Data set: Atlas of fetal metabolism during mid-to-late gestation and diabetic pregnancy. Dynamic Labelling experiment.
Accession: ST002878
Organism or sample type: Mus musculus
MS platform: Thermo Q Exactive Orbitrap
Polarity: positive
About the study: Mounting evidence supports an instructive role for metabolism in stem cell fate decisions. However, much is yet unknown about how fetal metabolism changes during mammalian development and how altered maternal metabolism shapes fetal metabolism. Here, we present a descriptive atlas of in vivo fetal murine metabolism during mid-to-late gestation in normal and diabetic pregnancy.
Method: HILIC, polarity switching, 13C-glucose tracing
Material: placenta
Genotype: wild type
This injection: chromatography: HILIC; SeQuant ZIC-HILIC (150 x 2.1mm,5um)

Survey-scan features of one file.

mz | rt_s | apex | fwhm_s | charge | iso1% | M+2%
213.123 | 959 | 4.0e3 | 306 | - | - | -
382.844 | 959 | 2.9e3 | 27 | - | - | -
151.086 | 959 | 2.7e3 | 141 | - | - | -
278.940 | 959 | 2.6e3 | 57 | - | - | -
197.117 | 959 | 2.6e3 | 33 | - | - | -
340.914 | 959 | 2.6e3 | 23 | - | - | -
300.201 | 959 | 2.4e3 | 30 | - | - | -
154.122 | 959 | 2.2e3 | 27 | - | - | -
138.066 | 962 | 3.2e3 | 226 | - | - | -
215.015 | 962 | 3.1e3 | 100 | - | - | -
120.055 | 962 | 2.9e3 | 40 | - | - | -
214.179 | 962 | 2.6e3 | 43 | - | - | -
352.936 | 962 | 2.0e3 | 30 | - | - | -
158.096 | 965 | 2.9e3 | 155 | - | - | -
105.070 | 965 | 2.4e3 | 17 | - | - | -
195.138 | 969 | 2.9e3 | 136 | - | - | -
357.988 | 969 | 2.7e3 | 43 | - | - | -
234.088 | 972 | 3.6e3 | 66 | - | - | -
129.957 | 972 | 3.3e3 | 83 | - | - | -
326.880 | 972 | 2.8e3 | 47 | - | - | -
213.110 | 972 | 2.4e3 | 23 | - | - | -
133.101 | 975 | 3.6e3 | 213 | - | - | -
332.184 | 975 | 3.0e3 | 216 | - | - | -
213.184 | 975 | 3.0e3 | 57 | - | - | -
199.143 | 975 | 2.9e3 | 93 | - | - | -
134.044 | 975 | 2.9e3 | 33 | - | - | -
234.064 | 975 | 2.8e3 | 23 | - | - | -
130.122 | 975 | 2.7e3 | 13 | - | - | -
113.096 | 975 | 2.6e3 | 107 | - | - | -
168.101 | 975 | 2.5e3 | 50 | - | - | -
571.949 | 975 | 2.1e3 | 23 | - | - | -
438.839 | 978 | 1.4e4 | 535 | - | - | -
212.115 | 978 | 4.7e3 | 43 | - | - | -
126.055 | 978 | 3.7e3 | 20 | - | - | -
406.220 | 978 | 2.6e3 | 27 | - | - | -
88.022 | 982 | 2.6e3 | 40 | - | - | -
213.094 | 985 | 2.2e4 | 97 | - | - | -
663.964 | 985 | 3.1e3 | 103 | - | - | -
255.231 | 985 | 2.7e3 | 23 | - | - | -
476.835 | 985 | 2.2e3 | 30 | - | - | -
